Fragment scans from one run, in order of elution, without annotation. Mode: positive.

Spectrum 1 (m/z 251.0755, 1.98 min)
| m/z | rel. int. |
|---|---|
| 98.986 | 7 |
| 131.050 | 7 |
| 152.009 | 9 |
| 165.019 | 12 |
| 179.024 | 62 |
| 180.022 | 9 |
| 183.032 | 21 |
| 189.070 | 8 |
| 191.085 | 6 |
| 192.031 | 28 |
| 203.914 | 11 |
| 210.045 | 100 |
| 211.044 | 12 |
| 212.043 | 12 |
| 220.054 | 95 |
| 221.058 | 12 |
| 233.061 | 10 |
| 251.075 | 100 |

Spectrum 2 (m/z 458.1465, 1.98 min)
| m/z | rel. int. |
|---|---|
| 122.034 | 20 |
| 123.043 | 7 |
| 139.061 | 5 |
| 144.014 | 6 |
| 154.011 | 5 |
| 221.117 | 5 |
| 223.078 | 5 |
| 249.116 | 7 |
| 251.078 | 8 |
| 253.092 | 51 |
| 254.094 | 10 |
| 281.088 | 100 |
| 282.092 | 6 |
| 283.089 | 4 |
| 314.072 | 38 |
| 315.079 | 28 |
| 316.077 | 6 |
| 458.149 | 20 |

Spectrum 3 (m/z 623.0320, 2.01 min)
| m/z | rel. int. |
|---|---|
| 289.926 | 5 |
| 291.922 | 4 |
| 329.944 | 4 |
| 331.940 | 8 |
| 351.947 | 7 |
| 353.944 | 4 |
| 393.961 | 18 |
| 413.968 | 11 |
| 415.964 | 14 |
| 455.981 | 15 |
| 457.978 | 6 |
| 475.988 | 17 |
| 477.984 | 34 |
| 478.981 | 4 |
| 540.003 | 93 |
| 541.006 | 10 |
| 558.014 | 28 |
| 623.032 | 100 |

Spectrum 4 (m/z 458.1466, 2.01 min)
| m/z | rel. int. |
|---|---|
| 110.032 | 13 |
| 114.982 | 6 |
| 122.034 | 33 |
| 123.041 | 15 |
| 139.063 | 6 |
| 144.014 | 8 |
| 167.060 | 10 |
| 249.112 | 6 |
| 251.076 | 11 |
| 253.092 | 47 |
| 254.096 | 14 |
| 263.077 | 6 |
| 281.088 | 100 |
| 282.093 | 26 |
| 283.090 | 6 |
| 314.071 | 44 |
| 315.078 | 37 |
| 458.148 | 31 |

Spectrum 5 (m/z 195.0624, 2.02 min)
| m/z | rel. int. |
|---|---|
| 72.889 | 7 |
| 79.009 | 8 |
| 90.904 | 8 |
| 91.010 | 10 |
| 95.007 | 18 |
| 107.009 | 11 |
| 108.916 | 7 |
| 110.032 | 13 |
| 123.006 | 11 |
| 132.921 | 13 |
| 133.063 | 9 |
| 135.008 | 9 |
| 138.032 | 100 |
| 150.939 | 24 |
| 151.009 | 16 |
| 154.041 | 6 |
| 168.952 | 8 |
| 195.062 | 20 |

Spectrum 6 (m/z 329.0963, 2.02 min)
| m/z | rel. int. |
|---|---|
| 89.015 | 11 |
| 98.943 | 10 |
| 110.032 | 43 |
| 122.033 | 44 |
| 123.042 | 100 |
| 124.046 | 21 |
| 137.049 | 18 |
| 144.012 | 20 |
| 147.080 | 13 |
| 149.062 | 17 |
| 160.055 | 13 |
| 165.019 | 10 |
| 167.063 | 14 |
| 177.086 | 10 |
| 191.101 | 31 |
| 221.118 | 18 |
| 253.092 | 66 |
| 329.098 | 23 |

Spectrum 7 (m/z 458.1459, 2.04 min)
| m/z | rel. int. |
|---|---|
| 110.031 | 15 |
| 122.034 | 26 |
| 123.040 | 11 |
| 124.050 | 4 |
| 139.063 | 6 |
| 167.063 | 11 |
| 221.117 | 4 |
| 223.077 | 4 |
| 251.076 | 4 |
| 253.091 | 46 |
| 254.093 | 5 |
| 281.089 | 100 |
| 282.091 | 12 |
| 283.091 | 5 |
| 314.072 | 30 |
| 315.079 | 29 |
| 316.079 | 6 |
| 458.148 | 20 |

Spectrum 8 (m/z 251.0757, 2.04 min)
| m/z | rel. int. |
|---|---|
| 91.011 | 4 |
| 107.045 | 3 |
| 146.037 | 4 |
| 152.008 | 3 |
| 163.052 | 3 |
| 178.014 | 3 |
| 179.023 | 40 |
| 180.026 | 4 |
| 183.029 | 14 |
| 192.029 | 19 |
| 203.028 | 5 |
| 210.044 | 100 |
| 211.047 | 11 |
| 220.054 | 49 |
| 221.061 | 6 |
| 222.050 | 4 |
| 234.045 | 5 |
| 251.077 | 64 |

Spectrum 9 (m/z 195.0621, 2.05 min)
| m/z | rel. int. |
|---|---|
| 82.007 | 8 |
| 83.016 | 11 |
| 91.012 | 11 |
| 107.008 | 11 |
| 110.032 | 24 |
| 111.945 | 9 |
| 119.050 | 8 |
| 123.005 | 19 |
| 132.922 | 17 |
| 133.067 | 11 |
| 135.046 | 8 |
| 138.031 | 100 |
| 139.035 | 10 |
| 142.919 | 8 |
| 150.936 | 38 |
| 151.008 | 14 |
| 174.954 | 9 |
| 195.064 | 25 |

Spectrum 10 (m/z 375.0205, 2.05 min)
| m/z | rel. int. |
|---|---|
| 80.999 | 15 |
| 81.995 | 3 |
| 109.026 | 3 |
| 122.034 | 38 |
| 123.043 | 10 |
| 124.049 | 4 |
| 132.028 | 3 |
| 139.063 | 61 |
| 140.065 | 4 |
| 149.050 | 3 |
| 151.042 | 3 |
| 166.994 | 3 |
| 167.063 | 100 |
| 168.065 | 11 |
| 171.084 | 3 |
| 202.076 | 3 |
| 208.919 | 18 |
| 373.155 | 3 |

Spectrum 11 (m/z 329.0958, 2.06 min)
| m/z | rel. int. |
|---|---|
| 89.017 | 8 |
| 98.943 | 8 |
| 110.032 | 40 |
| 122.033 | 37 |
| 123.041 | 100 |
| 124.049 | 17 |
| 137.048 | 19 |
| 139.064 | 17 |
| 144.014 | 10 |
| 148.051 | 7 |
| 149.027 | 10 |
| 160.055 | 7 |
| 174.071 | 8 |
| 177.086 | 10 |
| 191.101 | 14 |
| 221.116 | 17 |
| 253.091 | 36 |
| 329.099 | 33 |

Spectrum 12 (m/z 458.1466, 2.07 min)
| m/z | rel. int. |
|---|---|
| 110.031 | 8 |
| 122.034 | 34 |
| 123.040 | 8 |
| 139.064 | 5 |
| 144.013 | 4 |
| 167.062 | 9 |
| 249.115 | 4 |
| 251.077 | 5 |
| 253.092 | 55 |
| 254.094 | 6 |
| 263.077 | 4 |
| 281.089 | 100 |
| 282.093 | 11 |
| 283.091 | 5 |
| 314.071 | 32 |
| 315.079 | 29 |
| 316.079 | 5 |
| 458.147 | 19 |

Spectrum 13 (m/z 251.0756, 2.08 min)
| m/z | rel. int. |
|---|---|
| 138.003 | 3 |
| 152.008 | 7 |
| 165.016 | 7 |
| 178.014 | 6 |
| 179.022 | 45 |
| 180.027 | 6 |
| 183.030 | 15 |
| 184.034 | 2 |
| 192.031 | 15 |
| 203.025 | 3 |
| 204.925 | 3 |
| 210.045 | 100 |
| 211.048 | 9 |
| 219.046 | 3 |
| 220.054 | 65 |
| 221.058 | 8 |
| 234.048 | 5 |
| 251.077 | 66 |

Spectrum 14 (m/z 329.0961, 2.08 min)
| m/z | rel. int. |
|---|---|
| 98.943 | 8 |
| 110.031 | 50 |
| 122.033 | 25 |
| 123.042 | 100 |
| 124.049 | 22 |
| 137.048 | 22 |
| 138.054 | 7 |
| 139.039 | 7 |
| 139.064 | 12 |
| 144.015 | 13 |
| 149.049 | 7 |
| 167.060 | 10 |
| 191.101 | 17 |
| 219.101 | 10 |
| 221.117 | 12 |
| 253.093 | 33 |
| 281.087 | 8 |
| 329.097 | 30 |

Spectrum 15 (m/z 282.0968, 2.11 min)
| m/z | rel. int. |
|---|---|
| 89.015 | 3 |
| 110.032 | 56 |
| 122.035 | 7 |
| 123.042 | 100 |
| 124.049 | 59 |
| 125.054 | 4 |
| 137.048 | 11 |
| 139.064 | 8 |
| 144.014 | 8 |
| 147.059 | 10 |
| 148.063 | 5 |
| 162.057 | 3 |
| 167.063 | 5 |
| 204.086 | 6 |
| 221.116 | 12 |
| 223.078 | 4 |
| 249.114 | 4 |
| 253.092 | 19 |

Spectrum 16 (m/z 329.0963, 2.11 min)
| m/z | rel. int. |
|---|---|
| 110.032 | 44 |
| 111.036 | 7 |
| 122.033 | 28 |
| 123.042 | 100 |
| 124.048 | 15 |
| 137.047 | 25 |
| 139.063 | 17 |
| 144.013 | 17 |
| 174.073 | 10 |
| 177.086 | 15 |
| 191.101 | 21 |
| 219.102 | 9 |
| 221.118 | 16 |
| 223.077 | 9 |
| 249.116 | 8 |
| 253.090 | 34 |
| 281.088 | 9 |
| 329.097 | 25 |

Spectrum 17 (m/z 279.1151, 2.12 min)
| m/z | rel. int. |
|---|---|
| 110.031 | 12 |
| 122.034 | 4 |
| 123.042 | 23 |
| 124.049 | 15 |
| 137.047 | 4 |
| 144.014 | 3 |
| 147.058 | 100 |
| 148.062 | 9 |
| 167.062 | 3 |
| 192.032 | 8 |
| 204.087 | 3 |
| 221.117 | 2 |
| 233.064 | 7 |

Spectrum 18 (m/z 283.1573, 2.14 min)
| m/z | rel. int. |
|---|---|
| 80.999 | 5 |
| 82.007 | 4 |
| 89.016 | 7 |
| 107.019 | 6 |
| 110.031 | 56 |
| 111.035 | 5 |
| 122.034 | 8 |
| 123.042 | 100 |
| 124.049 | 50 |
| 125.052 | 6 |
| 137.047 | 14 |
| 139.062 | 9 |
| 144.014 | 13 |
| 145.043 | 4 |
| 204.089 | 6 |
| 221.116 | 9 |
| 253.090 | 11 |
| 281.085 | 5 |

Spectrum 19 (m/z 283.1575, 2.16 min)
| m/z | rel. int. |
|---|---|
| 82.007 | 6 |
| 89.016 | 18 |
| 105.030 | 4 |
| 110.032 | 55 |
| 111.035 | 5 |
| 122.034 | 12 |
| 123.042 | 100 |
| 124.049 | 52 |
| 125.053 | 4 |
| 133.052 | 5 |
| 137.047 | 15 |
| 139.062 | 5 |
| 144.014 | 15 |
| 204.088 | 8 |
| 221.116 | 10 |
| 223.076 | 4 |
| 253.091 | 14 |
| 281.090 | 5 |

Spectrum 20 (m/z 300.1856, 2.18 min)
| m/z | rel. int. |
|---|---|
| 89.016 | 100 |
| 105.030 | 8 |
| 109.025 | 9 |
| 110.031 | 43 |
| 121.062 | 7 |
| 122.034 | 23 |
| 123.041 | 43 |
| 124.048 | 19 |
| 131.048 | 11 |
| 133.050 | 50 |
| 137.048 | 12 |
| 144.016 | 15 |
| 165.049 | 11 |
| 167.064 | 9 |
| 177.084 | 13 |
| 253.091 | 11 |
| 281.087 | 20 |
| 283.154 | 8 |

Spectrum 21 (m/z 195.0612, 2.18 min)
| m/z | rel. int. |
|---|---|
| 76.993 | 3 |
| 81.000 | 3 |
| 83.015 | 9 |
| 95.006 | 5 |
| 105.003 | 4 |
| 105.030 | 4 |
| 107.009 | 6 |
| 108.999 | 4 |
| 110.031 | 28 |
| 123.006 | 12 |
| 123.041 | 3 |
| 133.066 | 4 |
| 138.031 | 100 |
| 139.035 | 8 |
| 150.936 | 5 |
| 151.007 | 11 |
| 168.051 | 3 |
| 195.061 | 32 |

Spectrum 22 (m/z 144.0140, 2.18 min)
| m/z | rel. int. |
|---|---|
| 70.947 | 2 |
| 80.002 | 2 |
| 91.010 | 2 |
| 111.982 | 36 |
| 112.990 | 100 |
| 113.994 | 5 |
| 114.987 | 3 |
| 126.000 | 24 |
| 128.015 | 2 |
| 144.014 | 23 |

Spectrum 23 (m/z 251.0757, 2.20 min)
| m/z | rel. int. |
|---|---|
| 91.011 | 3 |
| 126.001 | 3 |
| 135.031 | 7 |
| 152.006 | 4 |
| 165.019 | 4 |
| 178.015 | 4 |
| 179.023 | 56 |
| 180.028 | 7 |
| 181.020 | 3 |
| 183.030 | 20 |
| 192.032 | 20 |
| 210.045 | 100 |
| 211.048 | 10 |
| 219.046 | 4 |
| 220.054 | 70 |
| 221.058 | 7 |
| 234.047 | 4 |
| 251.076 | 63 |

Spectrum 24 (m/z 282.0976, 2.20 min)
| m/z | rel. int. |
|---|---|
| 110.032 | 46 |
| 111.035 | 3 |
| 122.033 | 7 |
| 123.042 | 100 |
| 124.049 | 60 |
| 125.053 | 3 |
| 137.048 | 12 |
| 139.063 | 5 |
| 144.013 | 9 |
| 167.062 | 6 |
| 204.088 | 7 |
| 221.118 | 11 |
| 233.064 | 3 |
| 234.066 | 3 |
| 249.117 | 4 |
| 253.090 | 17 |
| 254.095 | 3 |
| 280.078 | 4 |

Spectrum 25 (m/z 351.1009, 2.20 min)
| m/z | rel. int. |
|---|---|
| 80.999 | 5 |
| 110.031 | 11 |
| 122.034 | 77 |
| 123.042 | 63 |
| 124.049 | 12 |
| 137.046 | 7 |
| 139.063 | 25 |
| 144.013 | 6 |
| 160.011 | 4 |
| 167.062 | 17 |
| 191.103 | 4 |
| 206.102 | 4 |
| 221.114 | 5 |
| 249.113 | 4 |
| 253.093 | 10 |
| 281.089 | 5 |
| 349.171 | 100 |
| 351.105 | 4 |

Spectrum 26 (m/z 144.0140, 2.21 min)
| m/z | rel. int. |
|---|---|
| 70.948 | 3 |
| 80.004 | 2 |
| 96.969 | 2 |
| 98.984 | 2 |
| 111.982 | 32 |
| 112.990 | 100 |
| 113.994 | 7 |
| 126.001 | 25 |
| 144.014 | 26 |

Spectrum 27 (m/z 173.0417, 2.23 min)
| m/z | rel. int. |
|---|---|
| 95.006 | 4 |
| 104.009 | 36 |
| 105.007 | 4 |
| 128.013 | 32 |
| 129.016 | 5 |
| 145.042 | 8 |
| 155.029 | 100 |
| 156.031 | 11 |
| 173.041 | 24 |

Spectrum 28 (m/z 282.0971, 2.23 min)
| m/z | rel. int. |
|---|---|
| 80.999 | 3 |
| 82.008 | 4 |
| 110.032 | 40 |
| 122.034 | 16 |
| 123.042 | 100 |
| 124.049 | 53 |
| 125.052 | 3 |
| 137.047 | 20 |
| 139.062 | 7 |
| 144.014 | 11 |
| 162.062 | 3 |
| 163.082 | 4 |
| 167.063 | 6 |
| 204.089 | 6 |
| 221.116 | 13 |
| 223.077 | 3 |
| 253.091 | 16 |
| 280.173 | 4 |

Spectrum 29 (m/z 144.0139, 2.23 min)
| m/z | rel. int. |
|---|---|
| 70.946 | 4 |
| 80.004 | 3 |
| 85.974 | 2 |
| 111.982 | 35 |
| 112.990 | 100 |
| 113.994 | 8 |
| 114.987 | 6 |
| 126.001 | 30 |
| 127.004 | 2 |
| 144.014 | 34 |

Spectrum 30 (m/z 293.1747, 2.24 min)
| m/z | rel. int. |
|---|---|
| 81.024 | 16 |
| 91.011 | 13 |
| 102.051 | 41 |
| 122.034 | 10 |
| 123.041 | 10 |
| 123.079 | 40 |
| 136.027 | 10 |
| 145.016 | 33 |
| 162.071 | 34 |
| 193.108 | 11 |
| 202.082 | 100 |
| 203.083 | 9 |
| 216.081 | 9 |
| 230.091 | 11 |
| 261.083 | 11 |
| 274.115 | 11 |
| 291.120 | 25 |
| 293.177 | 15 |

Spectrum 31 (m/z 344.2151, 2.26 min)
| m/z | rel. int. |
|---|---|
| 89.016 | 100 |
| 109.024 | 5 |
| 110.031 | 8 |
| 113.020 | 5 |
| 122.034 | 9 |
| 123.042 | 23 |
| 124.049 | 6 |
| 133.051 | 80 |
| 134.057 | 8 |
| 144.014 | 5 |
| 161.066 | 5 |
| 177.083 | 34 |
| 181.021 | 7 |
| 283.155 | 5 |
| 327.187 | 7 |
| 342.151 | 8 |
| 342.190 | 6 |
| 344.212 | 7 |

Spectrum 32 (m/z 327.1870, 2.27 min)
| m/z | rel. int. |
|---|---|
| 89.016 | 100 |
| 95.008 | 8 |
| 107.045 | 9 |
| 119.048 | 10 |
| 122.034 | 24 |
| 123.043 | 24 |
| 133.051 | 51 |
| 139.041 | 36 |
| 145.069 | 9 |
| 149.063 | 9 |
| 163.080 | 8 |
| 174.066 | 9 |
| 177.089 | 9 |
| 189.098 | 10 |
| 195.112 | 48 |
| 253.092 | 9 |
| 325.145 | 16 |
| 325.205 | 9 |

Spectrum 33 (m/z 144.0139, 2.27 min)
| m/z | rel. int. |
|---|---|
| 84.965 | 3 |
| 97.964 | 3 |
| 111.982 | 33 |
| 112.990 | 100 |
| 113.994 | 8 |
| 126.001 | 23 |
| 127.003 | 2 |
| 128.012 | 2 |
| 144.014 | 25 |

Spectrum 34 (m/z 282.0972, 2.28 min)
| m/z | rel. int. |
|---|---|
| 110.032 | 42 |
| 122.032 | 8 |
| 123.042 | 100 |
| 124.050 | 52 |
| 137.048 | 13 |
| 144.013 | 7 |
| 161.067 | 5 |
| 163.081 | 5 |
| 165.058 | 6 |
| 167.063 | 5 |
| 204.086 | 5 |
| 205.095 | 5 |
| 221.117 | 12 |
| 253.090 | 13 |
| 267.044 | 6 |
| 280.139 | 6 |
| 280.173 | 8 |
| 280.207 | 9 |

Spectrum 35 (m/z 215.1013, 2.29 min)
| m/z | rel. int. |
|---|---|
| 91.010 | 16 |
| 105.029 | 21 |
| 107.045 | 23 |
| 128.033 | 22 |
| 132.923 | 23 |
| 133.972 | 49 |
| 135.044 | 18 |
| 143.032 | 16 |
| 150.937 | 19 |
| 151.985 | 25 |
| 155.038 | 15 |
| 156.046 | 17 |
| 167.029 | 32 |
| 185.044 | 47 |
| 186.041 | 18 |
| 198.068 | 24 |
| 199.072 | 25 |
| 215.101 | 100 |

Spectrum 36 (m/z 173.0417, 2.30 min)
| m/z | rel. int. |
|---|---|
| 76.992 | 3 |
| 95.007 | 3 |
| 104.009 | 37 |
| 105.008 | 5 |
| 128.013 | 35 |
| 129.017 | 4 |
| 145.042 | 8 |
| 155.029 | 100 |
| 156.032 | 10 |
| 173.042 | 21 |

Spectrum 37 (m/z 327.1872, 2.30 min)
| m/z | rel. int. |
|---|---|
| 91.011 | 20 |
| 95.007 | 15 |
| 111.039 | 16 |
| 122.033 | 35 |
| 123.043 | 45 |
| 125.022 | 22 |
| 132.029 | 24 |
| 135.046 | 16 |
| 137.027 | 16 |
| 139.041 | 70 |
| 146.047 | 20 |
| 147.050 | 16 |
| 163.082 | 32 |
| 177.099 | 25 |
| 181.096 | 22 |
| 191.050 | 16 |
| 195.111 | 100 |
| 325.146 | 25 |

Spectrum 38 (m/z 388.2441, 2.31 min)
| m/z | rel. int. |
|---|---|
| 89.016 | 94 |
| 110.031 | 16 |
| 113.021 | 7 |
| 122.034 | 27 |
| 123.042 | 32 |
| 124.049 | 11 |
| 133.050 | 100 |
| 134.053 | 9 |
| 136.041 | 8 |
| 173.041 | 7 |
| 177.084 | 32 |
| 253.092 | 13 |
| 254.092 | 11 |
| 281.089 | 18 |
| 282.092 | 22 |
| 283.087 | 8 |
| 371.219 | 12 |
| 386.199 | 12 |

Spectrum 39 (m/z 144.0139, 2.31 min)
| m/z | rel. int. |
|---|---|
| 84.964 | 2 |
| 91.012 | 2 |
| 97.965 | 3 |
| 111.982 | 36 |
| 112.990 | 100 |
| 113.979 | 2 |
| 113.995 | 7 |
| 114.987 | 6 |
| 126.000 | 25 |
| 127.004 | 4 |
| 144.014 | 34 |

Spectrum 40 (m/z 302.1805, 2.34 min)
| m/z | rel. int. |
|---|---|
| 95.044 | 39 |
| 97.023 | 41 |
| 107.045 | 36 |
| 111.005 | 55 |
| 119.012 | 37 |
| 119.047 | 48 |
| 122.038 | 35 |
| 123.042 | 100 |
| 125.023 | 45 |
| 131.049 | 39 |
| 134.061 | 37 |
| 139.044 | 41 |
| 145.068 | 41 |
| 149.063 | 43 |
| 151.043 | 43 |
| 159.050 | 35 |
| 161.067 | 43 |
| 300.174 | 46 |

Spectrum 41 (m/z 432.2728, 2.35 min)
| m/z | rel. int. |
|---|---|
| 86.999 | 4 |
| 89.016 | 93 |
| 90.019 | 5 |
| 110.031 | 4 |
| 113.019 | 4 |
| 122.034 | 15 |
| 123.042 | 12 |
| 124.049 | 6 |
| 132.008 | 17 |
| 133.050 | 100 |
| 134.053 | 9 |
| 167.061 | 4 |
| 173.043 | 7 |
| 177.083 | 37 |
| 221.115 | 6 |
| 253.092 | 4 |
| 281.087 | 4 |
| 415.247 | 17 |

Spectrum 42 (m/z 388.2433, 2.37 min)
| m/z | rel. int. |
|---|---|
| 91.012 | 26 |
| 95.007 | 25 |
| 105.030 | 21 |
| 110.033 | 36 |
| 122.034 | 92 |
| 123.042 | 100 |
| 124.049 | 33 |
| 133.064 | 27 |
| 135.046 | 22 |
| 144.013 | 29 |
| 151.077 | 27 |
| 169.068 | 25 |
| 251.140 | 27 |
| 253.095 | 34 |
| 281.089 | 34 |
| 283.095 | 22 |
| 371.147 | 22 |
| 386.220 | 65 |

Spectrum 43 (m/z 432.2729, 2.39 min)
| m/z | rel. int. |
|---|---|
| 89.016 | 41 |
| 106.025 | 16 |
| 110.031 | 38 |
| 122.034 | 48 |
| 123.041 | 39 |
| 124.050 | 49 |
| 132.009 | 100 |
| 133.050 | 53 |
| 139.064 | 15 |
| 144.013 | 15 |
| 150.023 | 28 |
| 167.065 | 21 |
| 173.042 | 53 |
| 177.083 | 17 |
| 225.081 | 16 |
| 253.091 | 29 |
| 281.093 | 25 |
| 430.244 | 22 |

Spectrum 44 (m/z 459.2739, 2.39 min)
| m/z | rel. int. |
|---|---|
| 86.999 | 5 |
| 89.016 | 100 |
| 97.022 | 4 |
| 122.034 | 18 |
| 123.042 | 17 |
| 124.049 | 9 |
| 133.050 | 89 |
| 134.053 | 7 |
| 144.015 | 6 |
| 173.041 | 10 |
| 173.066 | 5 |
| 177.058 | 4 |
| 177.084 | 26 |
| 208.074 | 5 |
| 236.074 | 5 |
| 249.114 | 4 |
| 281.092 | 5 |
| 457.155 | 13 |

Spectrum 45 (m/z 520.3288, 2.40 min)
| m/z | rel. int. |
|---|---|
| 87.000 | 6 |
| 89.016 | 75 |
| 110.030 | 6 |
| 122.033 | 20 |
| 123.042 | 13 |
| 124.050 | 8 |
| 131.036 | 6 |
| 133.051 | 100 |
| 134.053 | 10 |
| 143.037 | 14 |
| 173.042 | 9 |
| 177.083 | 48 |
| 178.087 | 6 |
| 221.115 | 9 |
| 253.093 | 7 |
| 281.089 | 8 |
| 503.299 | 14 |
| 518.237 | 5 |

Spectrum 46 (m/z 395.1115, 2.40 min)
| m/z | rel. int. |
|---|---|
| 106.025 | 6 |
| 110.032 | 50 |
| 122.035 | 7 |
| 123.042 | 100 |
| 124.050 | 67 |
| 125.053 | 6 |
| 132.009 | 4 |
| 137.047 | 8 |
| 139.062 | 6 |
| 144.014 | 7 |
| 148.041 | 4 |
| 204.086 | 5 |
| 221.116 | 15 |
| 249.115 | 5 |
| 253.091 | 25 |
| 254.096 | 7 |
| 281.088 | 7 |
| 393.195 | 6 |

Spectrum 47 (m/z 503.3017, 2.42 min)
| m/z | rel. int. |
|---|---|
| 87.000 | 9 |
| 89.016 | 78 |
| 90.019 | 4 |
| 106.024 | 5 |
| 107.031 | 5 |
| 110.030 | 6 |
| 115.037 | 4 |
| 122.034 | 17 |
| 123.041 | 8 |
| 124.048 | 6 |
| 131.036 | 5 |
| 133.050 | 100 |
| 134.054 | 8 |
| 173.041 | 8 |
| 177.084 | 22 |
| 221.117 | 4 |
| 253.091 | 5 |
| 501.215 | 4 |

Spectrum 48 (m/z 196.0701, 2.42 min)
| m/z | rel. int. |
|---|---|
| 76.991 | 50 |
| 79.008 | 32 |
| 85.007 | 42 |
| 91.010 | 97 |
| 93.028 | 11 |
| 95.006 | 100 |
| 105.004 | 92 |
| 105.030 | 39 |
| 106.025 | 19 |
| 107.009 | 92 |
| 109.025 | 13 |
| 121.028 | 11 |
| 131.049 | 15 |
| 133.066 | 20 |
| 150.938 | 15 |
| 161.067 | 12 |
| 168.050 | 13 |
| 178.055 | 16 |

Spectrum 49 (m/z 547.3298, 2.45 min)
| m/z | rel. int. |
|---|---|
| 87.000 | 9 |
| 89.016 | 78 |
| 90.021 | 5 |
| 110.031 | 4 |
| 122.036 | 7 |
| 123.042 | 8 |
| 124.049 | 4 |
| 131.033 | 4 |
| 133.050 | 100 |
| 134.054 | 5 |
| 149.060 | 4 |
| 167.064 | 4 |
| 173.042 | 7 |
| 177.084 | 31 |
| 221.114 | 4 |
| 253.091 | 4 |
| 281.088 | 4 |
| 545.261 | 4 |

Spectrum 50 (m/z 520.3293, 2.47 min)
| m/z | rel. int. |
|---|---|
| 89.016 | 6 |
| 106.025 | 9 |
| 110.032 | 6 |
| 122.034 | 100 |
| 123.040 | 21 |
| 124.049 | 9 |
| 133.050 | 8 |
| 146.038 | 9 |
| 163.067 | 16 |
| 167.062 | 6 |
| 173.041 | 21 |
| 253.091 | 7 |
| 265.077 | 7 |
| 322.117 | 9 |
| 500.201 | 24 |
| 501.206 | 15 |
| 517.228 | 38 |
| 518.235 | 16 |

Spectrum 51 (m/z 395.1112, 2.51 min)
| m/z | rel. int. |
|---|---|
| 89.016 | 7 |
| 106.025 | 9 |
| 110.032 | 45 |
| 122.034 | 8 |
| 123.042 | 100 |
| 124.049 | 87 |
| 125.053 | 8 |
| 126.996 | 7 |
| 132.009 | 8 |
| 137.048 | 10 |
| 182.021 | 24 |
| 184.046 | 16 |
| 221.116 | 17 |
| 249.115 | 7 |
| 253.092 | 25 |
| 254.097 | 8 |
| 266.089 | 22 |
| 281.090 | 7 |

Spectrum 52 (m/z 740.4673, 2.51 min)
| m/z | rel. int. |
|---|---|
| 86.999 | 7 |
| 89.016 | 43 |
| 131.035 | 9 |
| 133.050 | 100 |
| 134.054 | 8 |
| 160.012 | 3 |
| 175.068 | 5 |
| 177.084 | 46 |
| 178.086 | 4 |
| 221.115 | 8 |
| 265.147 | 5 |
| 309.173 | 4 |
| 325.107 | 3 |
| 331.115 | 4 |
| 447.200 | 6 |
| 723.442 | 14 |
| 724.444 | 6 |
| 740.469 | 14 |

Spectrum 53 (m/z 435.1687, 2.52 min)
| m/z | rel. int. |
|---|---|
| 93.012 | 8 |
| 106.025 | 10 |
| 123.042 | 3 |
| 132.009 | 100 |
| 133.012 | 9 |
| 150.022 | 15 |
| 206.057 | 5 |
| 225.080 | 11 |
| 226.080 | 2 |
| 251.064 | 2 |
| 269.073 | 10 |
| 325.104 | 6 |
| 343.118 | 3 |
| 417.157 | 6 |
| 433.226 | 2 |

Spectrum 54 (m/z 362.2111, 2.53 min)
| m/z | rel. int. |
|---|---|
| 89.015 | 52 |
| 111.040 | 19 |
| 123.043 | 34 |
| 132.010 | 27 |
| 133.051 | 45 |
| 139.040 | 23 |
| 146.049 | 21 |
| 147.047 | 22 |
| 161.066 | 24 |
| 167.063 | 40 |
| 213.103 | 20 |
| 225.102 | 19 |
| 255.120 | 20 |
| 273.106 | 18 |
| 300.163 | 20 |
| 344.135 | 18 |
| 360.214 | 44 |
| 362.213 | 100 |

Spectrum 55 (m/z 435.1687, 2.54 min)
| m/z | rel. int. |
|---|---|
| 74.997 | 2 |
| 89.016 | 3 |
| 93.012 | 5 |
| 106.025 | 11 |
| 132.009 | 100 |
| 133.012 | 9 |
| 133.051 | 2 |
| 150.023 | 14 |
| 206.055 | 4 |
| 225.079 | 10 |
| 269.073 | 9 |
| 325.104 | 7 |
| 343.116 | 4 |
| 417.158 | 5 |

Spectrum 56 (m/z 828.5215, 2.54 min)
| m/z | rel. int. |
|---|---|
| 87.000 | 8 |
| 89.016 | 44 |
| 131.035 | 9 |
| 133.051 | 100 |
| 134.054 | 8 |
| 175.067 | 9 |
| 177.084 | 49 |
| 178.086 | 5 |
| 219.099 | 4 |
| 221.116 | 13 |
| 265.146 | 6 |
| 309.176 | 4 |
| 343.119 | 5 |
| 353.205 | 3 |
| 417.158 | 6 |
| 811.497 | 12 |
| 812.498 | 7 |
| 828.523 | 21 |

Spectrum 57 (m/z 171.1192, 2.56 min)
| m/z | rel. int. |
|---|---|
| 71.996 | 100 |
| 76.993 | 8 |
| 83.040 | 21 |
| 89.028 | 16 |
| 91.012 | 9 |
| 104.008 | 23 |
| 123.048 | 7 |
| 128.013 | 35 |
| 130.041 | 7 |
| 141.034 | 8 |
| 142.038 | 8 |
| 143.052 | 14 |
| 155.029 | 74 |
| 156.050 | 8 |
| 157.059 | 10 |
| 158.040 | 10 |
| 169.048 | 10 |
| 171.121 | 18 |

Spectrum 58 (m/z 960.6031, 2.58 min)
| m/z | rel. int. |
|---|---|
| 86.999 | 10 |
| 89.016 | 40 |
| 131.034 | 7 |
| 133.050 | 100 |
| 134.053 | 6 |
| 175.068 | 10 |
| 177.083 | 50 |
| 178.088 | 4 |
| 219.098 | 4 |
| 221.114 | 9 |
| 265.145 | 6 |
| 309.174 | 6 |
| 353.204 | 4 |
| 526.179 | 6 |
| 528.189 | 7 |
| 943.579 | 9 |
| 944.578 | 7 |
| 960.604 | 26 |

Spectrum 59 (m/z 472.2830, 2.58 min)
| m/z | rel. int. |
|---|---|
| 86.999 | 7 |
| 89.016 | 29 |
| 102.026 | 9 |
| 122.043 | 11 |
| 123.042 | 8 |
| 133.050 | 29 |
| 160.011 | 31 |
| 169.056 | 6 |
| 177.084 | 13 |
| 183.074 | 7 |
| 219.034 | 10 |
| 229.041 | 7 |
| 257.039 | 10 |
| 295.113 | 100 |
| 296.114 | 19 |
| 469.237 | 5 |
| 470.208 | 7 |
| 470.248 | 8 |

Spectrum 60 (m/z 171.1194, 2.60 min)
| m/z | rel. int. |
|---|---|
| 71.997 | 100 |
| 79.009 | 5 |
| 81.024 | 5 |
| 83.040 | 22 |
| 89.027 | 23 |
| 91.009 | 9 |
| 93.027 | 6 |
| 105.009 | 6 |
| 123.046 | 7 |
| 128.023 | 17 |
| 129.034 | 6 |
| 141.036 | 11 |
| 145.044 | 6 |
| 154.033 | 9 |
| 155.030 | 49 |
| 156.059 | 8 |
| 169.048 | 12 |
| 171.119 | 24 |

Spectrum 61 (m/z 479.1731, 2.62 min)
| m/z | rel. int. |
|---|---|
| 110.031 | 33 |
| 122.034 | 24 |
| 123.042 | 100 |
| 124.049 | 55 |
| 125.056 | 12 |
| 132.008 | 66 |
| 135.045 | 12 |
| 139.064 | 19 |
| 149.061 | 13 |
| 150.023 | 18 |
| 167.063 | 49 |
| 173.105 | 13 |
| 221.114 | 19 |
| 225.079 | 14 |
| 253.091 | 36 |
| 281.087 | 13 |
| 460.205 | 13 |
| 477.259 | 31 |

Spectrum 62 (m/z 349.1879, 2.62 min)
| m/z | rel. int. |
|---|---|
| 105.030 | 20 |
| 109.026 | 26 |
| 119.047 | 22 |
| 121.063 | 19 |
| 131.049 | 21 |
| 145.067 | 40 |
| 149.063 | 20 |
| 157.070 | 20 |
| 163.081 | 58 |
| 167.040 | 100 |
| 173.066 | 21 |
| 187.085 | 24 |
| 191.082 | 30 |
| 205.098 | 26 |
| 206.105 | 33 |
| 209.094 | 54 |
| 219.033 | 23 |
| 224.117 | 47 |

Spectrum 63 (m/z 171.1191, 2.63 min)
| m/z | rel. int. |
|---|---|
| 71.996 | 100 |
| 72.999 | 5 |
| 76.990 | 3 |
| 81.024 | 5 |
| 83.040 | 20 |
| 89.026 | 21 |
| 93.030 | 3 |
| 104.009 | 4 |
| 111.039 | 4 |
| 115.017 | 8 |
| 116.028 | 4 |
| 128.016 | 7 |
| 129.033 | 6 |
| 141.037 | 5 |
| 143.050 | 5 |
| 155.028 | 25 |
| 169.042 | 3 |
| 171.120 | 18 |

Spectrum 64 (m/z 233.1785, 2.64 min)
| m/z | rel. int. |
|---|---|
| 68.996 | 23 |
| 91.011 | 26 |
| 93.027 | 10 |
| 115.016 | 9 |
| 117.030 | 15 |
| 119.047 | 20 |
| 128.026 | 21 |
| 129.034 | 20 |
| 131.051 | 17 |
| 133.065 | 13 |
| 135.046 | 11 |
| 143.050 | 15 |
| 145.031 | 14 |
| 151.091 | 100 |
| 157.066 | 15 |
| 159.085 | 10 |
| 175.084 | 10 |
| 233.179 | 58 |

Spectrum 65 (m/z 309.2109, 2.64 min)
| m/z | rel. int. |
|---|---|
| 105.028 | 46 |
| 107.045 | 73 |
| 109.025 | 82 |
| 109.060 | 54 |
| 119.047 | 94 |
| 121.064 | 43 |
| 123.043 | 100 |
| 131.049 | 70 |
| 133.066 | 70 |
| 135.045 | 89 |
| 145.068 | 65 |
| 149.062 | 69 |
| 159.048 | 42 |
| 159.085 | 68 |
| 161.065 | 43 |
| 171.088 | 70 |
| 173.103 | 46 |
| 175.082 | 48 |

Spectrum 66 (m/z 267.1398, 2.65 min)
| m/z | rel. int. |
|---|---|
| 105.030 | 53 |
| 107.046 | 64 |
| 109.025 | 45 |
| 111.041 | 34 |
| 119.048 | 58 |
| 121.063 | 51 |
| 123.043 | 75 |
| 131.049 | 56 |
| 133.065 | 54 |
| 135.045 | 58 |
| 137.062 | 37 |
| 145.067 | 61 |
| 147.083 | 48 |
| 149.063 | 48 |
| 151.043 | 54 |
| 159.084 | 43 |
| 163.080 | 33 |
| 192.148 | 100 |

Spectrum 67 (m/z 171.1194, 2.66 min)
| m/z | rel. int. |
|---|---|
| 71.997 | 100 |
| 73.000 | 6 |
| 83.041 | 25 |
| 89.027 | 27 |
| 104.011 | 3 |
| 123.042 | 3 |
| 128.019 | 3 |
| 129.034 | 3 |
| 155.028 | 7 |
| 171.120 | 23 |

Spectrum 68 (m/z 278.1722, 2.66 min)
| m/z | rel. int. |
|---|---|
| 91.011 | 50 |
| 105.029 | 63 |
| 115.016 | 14 |
| 117.032 | 72 |
| 129.034 | 25 |
| 155.054 | 51 |
| 178.049 | 29 |
| 179.057 | 41 |
| 191.059 | 100 |
| 192.064 | 29 |
| 193.074 | 15 |
| 203.060 | 28 |
| 204.067 | 32 |
| 205.076 | 60 |
| 218.085 | 74 |
| 219.089 | 15 |
| 233.110 | 80 |
| 278.173 | 39 |

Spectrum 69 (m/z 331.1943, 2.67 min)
| m/z | rel. int. |
|---|---|
| 93.027 | 7 |
| 95.043 | 8 |
| 107.045 | 7 |
| 109.025 | 8 |
| 119.047 | 9 |
| 121.064 | 10 |
| 123.043 | 20 |
| 131.049 | 8 |
| 135.046 | 9 |
| 145.068 | 10 |
| 149.063 | 7 |
| 153.058 | 9 |
| 157.070 | 11 |
| 159.086 | 10 |
| 169.057 | 7 |
| 171.087 | 7 |
| 329.180 | 27 |
| 331.195 | 100 |

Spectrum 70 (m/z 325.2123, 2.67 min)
| m/z | rel. int. |
|---|---|
| 84.036 | 19 |
| 86.052 | 38 |
| 91.011 | 100 |
| 107.045 | 9 |
| 119.048 | 12 |
| 123.043 | 16 |
| 128.018 | 12 |
| 133.066 | 9 |
| 135.046 | 10 |
| 137.062 | 12 |
| 139.040 | 8 |
| 145.069 | 8 |
| 147.048 | 8 |
| 149.064 | 8 |
| 159.085 | 12 |
| 233.143 | 90 |
| 234.147 | 14 |
| 325.214 | 11 |

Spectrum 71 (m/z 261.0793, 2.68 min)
| m/z | rel. int. |
|---|---|
| 81.024 | 13 |
| 105.029 | 12 |
| 121.029 | 11 |
| 131.049 | 13 |
| 133.065 | 14 |
| 135.046 | 15 |
| 145.067 | 13 |
| 147.053 | 12 |
| 149.064 | 13 |
| 153.095 | 13 |
| 157.043 | 11 |
| 159.049 | 14 |
| 174.073 | 100 |
| 175.077 | 20 |
| 177.098 | 21 |
| 200.056 | 99 |
| 219.034 | 12 |
| 244.092 | 30 |

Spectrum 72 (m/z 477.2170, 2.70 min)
| m/z | rel. int. |
|---|---|
| 81.025 | 8 |
| 93.013 | 7 |
| 99.038 | 7 |
| 106.025 | 14 |
| 117.053 | 8 |
| 123.042 | 9 |
| 132.009 | 100 |
| 133.012 | 7 |
| 135.045 | 4 |
| 135.067 | 13 |
| 150.023 | 27 |
| 159.085 | 5 |
| 167.063 | 17 |
| 225.080 | 12 |
| 269.074 | 15 |
| 343.118 | 6 |
| 389.239 | 5 |
| 475.243 | 11 |

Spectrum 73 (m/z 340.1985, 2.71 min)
| m/z | rel. int. |
|---|---|
| 107.045 | 76 |
| 109.025 | 57 |
| 111.041 | 60 |
| 119.047 | 65 |
| 123.042 | 96 |
| 128.034 | 91 |
| 133.066 | 56 |
| 135.045 | 85 |
| 137.062 | 70 |
| 145.068 | 65 |
| 147.083 | 71 |
| 159.084 | 57 |
| 160.030 | 56 |
| 161.066 | 77 |
| 163.081 | 56 |
| 236.107 | 58 |
| 266.122 | 63 |
| 340.196 | 100 |

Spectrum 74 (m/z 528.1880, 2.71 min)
| m/z | rel. int. |
|---|---|
| 106.025 | 56 |
| 128.016 | 53 |
| 132.008 | 21 |
| 134.024 | 12 |
| 174.030 | 100 |
| 175.057 | 14 |
| 257.108 | 18 |
| 261.088 | 12 |
| 264.096 | 15 |
| 265.078 | 51 |
| 278.173 | 46 |
| 292.092 | 19 |
| 293.077 | 12 |
| 310.103 | 28 |
| 350.105 | 19 |
| 482.180 | 13 |
| 483.168 | 13 |
| 528.190 | 19 |

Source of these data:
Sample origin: Pseudo-nitzschia multistriata
Mass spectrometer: impact HD
Study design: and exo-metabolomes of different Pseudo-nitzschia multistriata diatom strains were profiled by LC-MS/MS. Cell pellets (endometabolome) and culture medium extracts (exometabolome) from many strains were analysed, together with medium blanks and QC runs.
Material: culture supernatant (exometabolome)
Extract: methanol; C18 solid phase extraction
Dataset: Pseudo-nitzschia multistriata
